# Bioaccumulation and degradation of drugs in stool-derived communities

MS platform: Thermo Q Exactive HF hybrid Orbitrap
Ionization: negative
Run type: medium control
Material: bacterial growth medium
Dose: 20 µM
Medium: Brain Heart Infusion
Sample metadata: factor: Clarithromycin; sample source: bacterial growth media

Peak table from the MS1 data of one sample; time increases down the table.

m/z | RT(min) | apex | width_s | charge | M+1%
213.017 | 2.27 | 1.8e5 | 3 | - | -
364.128 | 2.27 | 1.6e5 | 2 | - | -
256.059 | 2.27 | 1.5e5 | 2 | - | -
443.287 | 2.27 | 1.5e5 | 2 | - | -
333.167 | 2.27 | 1.4e5 | 2 | - | -
466.231 | 2.28 | 6.8e5 | 2 | - | -
215.067 | 2.28 | 4.6e5 | 2 | - | -
457.163 | 2.28 | 4.6e5 | 2 | - | -
352.128 | 2.28 | 3.7e5 | 2 | - | -
112.040 | 2.28 | 2.5e5 | 2 | - | -
360.178 | 2.28 | 2.3e5 | 2 | - | -
105.018 | 2.28 | 1.6e5 | 4 | - | -
145.050 | 2.28 | 1.4e5 | 5 | - | -
526.325 | 2.28 | 1.3e5 | 2 | - | -
314.209 | 2.29 | 1.3e6 | 2 | - | -
68.995 | 2.29 | 1.1e6 | 3 | - | -
95.807 | 2.29 | 3.7e5 | 2 | - | -
332.165 | 2.29 | 3.0e5 | 2 | - | -
95.809 | 2.29 | 2.8e5 | 1 | - | -
415.202 | 2.29 | 2.1e5 | 5 | - | -
133.050 | 2.29 | 1.3e6 | 2 | - | -
467.191 | 2.29 | 1.3e6 | 2 | 1 | 14
445.129 | 2.29 | 1.1e6 | 2 | - | -
279.012 | 2.29 | 9.2e5 | 2 | - | -
238.004 | 2.29 | 8.4e5 | 2 | - | -
397.246 | 2.29 | 7.4e5 | 4 | 1 | 23
301.197 | 2.29 | 6.0e5 | 2 | - | -
120.927 | 2.29 | 5.9e5 | 3 | - | -
551.320 | 2.29 | 5.3e5 | 4 | 1 | 30
360.977 | 2.29 | 5.2e5 | 1 | - | -
165.068 | 2.29 | 5.0e5 | 2 | - | -
210.077 | 2.29 | 4.7e5 | 2 | - | -
379.162 | 2.29 | 4.6e5 | 1 | - | -
208.114 | 2.29 | 4.0e5 | 2 | - | -
236.104 | 2.29 | 3.2e5 | 2 | - | -
196.072 | 2.29 | 3.2e5 | 4 | - | -
249.088 | 2.29 | 2.8e5 | 2 | - | -
116.050 | 2.29 | 2.7e5 | 2 | - | -
164.663 | 2.29 | 2.4e5 | 2 | - | -
163.482 | 2.29 | 2.2e5 | 2 | - | -
371.005 | 2.30 | 1.4e6 | 2 | - | -
291.146 | 2.30 | 1.3e6 | 2 | 1 | 15
184.072 | 2.30 | 8.2e5 | 4 | - | -
316.140 | 2.30 | 5.9e5 | 1 | - | -
241.038 | 2.30 | 5.0e5 | 2 | - | -
310.002 | 2.30 | 3.5e5 | 2 | - | -
490.079 | 2.30 | 3.2e5 | 2 | - | -
238.131 | 2.30 | 3.1e5 | 2 | - | -
342.179 | 2.30 | 2.7e5 | 2 | - | -
405.927 | 2.30 | 2.5e5 | 2 | - | -
321.966 | 2.30 | 2.3e5 | 2 | - | -
62.008 | 2.30 | 1.9e5 | 2 | - | -
551.153 | 2.30 | 1.8e5 | 2 | - | -
543.190 | 2.30 | 1.7e5 | 2 | - | -
62.009 | 2.30 | 1.7e5 | 1 | - | -
72.008 | 2.30 | 1.5e5 | 2 | - | -
388.184 | 2.30 | 1.2e5 | 1 | - | -
415.956 | 2.31 | 1.3e6 | 2 | - | -
499.917 | 2.31 | 4.9e5 | 2 | - | -
242.078 | 2.31 | 4.8e5 | 2 | - | -
303.167 | 2.31 | 4.2e5 | 2 | - | -
454.967 | 2.31 | 3.8e5 | 2 | - | -
417.954 | 2.31 | 3.4e5 | 2 | - | -
288.084 | 2.31 | 3.0e5 | 3 | - | -
257.162 | 2.31 | 2.8e5 | 2 | - | -
585.877 | 2.31 | 1.5e5 | 2 | - | -
384.154 | 2.31 | 1.5e5 | 4 | - | -
363.179 | 2.31 | 1.3e6 | 3 | - | -
409.184 | 2.31 | 5.7e5 | 3 | 1 | 22
431.230 | 2.31 | 5.0e5 | 3 | 1 | 28
370.815 | 2.31 | 3.5e5 | 4 | - | -
337.152 | 2.31 | 3.4e5 | 3 | - | -
583.879 | 2.31 | 3.3e5 | 2 | - | -
211.062 | 2.31 | 1.9e5 | 2 | - | -
257.068 | 2.31 | 1.9e5 | 1 | - | -
300.135 | 2.31 | 1.7e5 | 3 | - | -
245.093 | 2.31 | 1.3e5 | 3 | - | -
233.104 | 2.31 | 1.3e5 | 7 | - | -
291.099 | 2.32 | 1.0e6 | 2 | 1 | 13
381.972 | 2.32 | 7.7e5 | 2 | - | -
247.112 | 2.32 | 6.9e5 | 2 | - | -
298.010 | 2.32 | 6.0e5 | 2 | - | -
425.204 | 2.32 | 5.4e5 | 3 | 1 | 23
410.170 | 2.32 | 3.5e5 | 3 | - | -
214.919 | 2.32 | 2.9e5 | 3 | - | -
288.851 | 2.32 | 2.6e5 | 4 | - | -
372.813 | 2.32 | 2.4e5 | 3 | - | -
454.776 | 2.32 | 2.1e5 | 3 | - | -
345.086 | 2.32 | 1.9e5 | 2 | - | -
153.032 | 2.32 | 1.9e5 | 2 | - | -
383.970 | 2.32 | 1.8e5 | 2 | - | -
131.083 | 2.32 | 1.8e5 | 2 | - | -
375.060 | 2.32 | 1.7e5 | 2 | - | -
282.156 | 2.32 | 1.6e5 | 3 | - | -
464.805 | 2.33 | 1.4e6 | 3 | 1 | 6
261.124 | 2.33 | 1.2e6 | 3 | 1 | 14
548.767 | 2.33 | 1.0e6 | 3 | - | -
299.138 | 2.33 | 8.3e5 | 2 | - | -
632.728 | 2.33 | 5.0e5 | 3 | - | -
550.765 | 2.33 | 4.4e5 | 3 | - | -
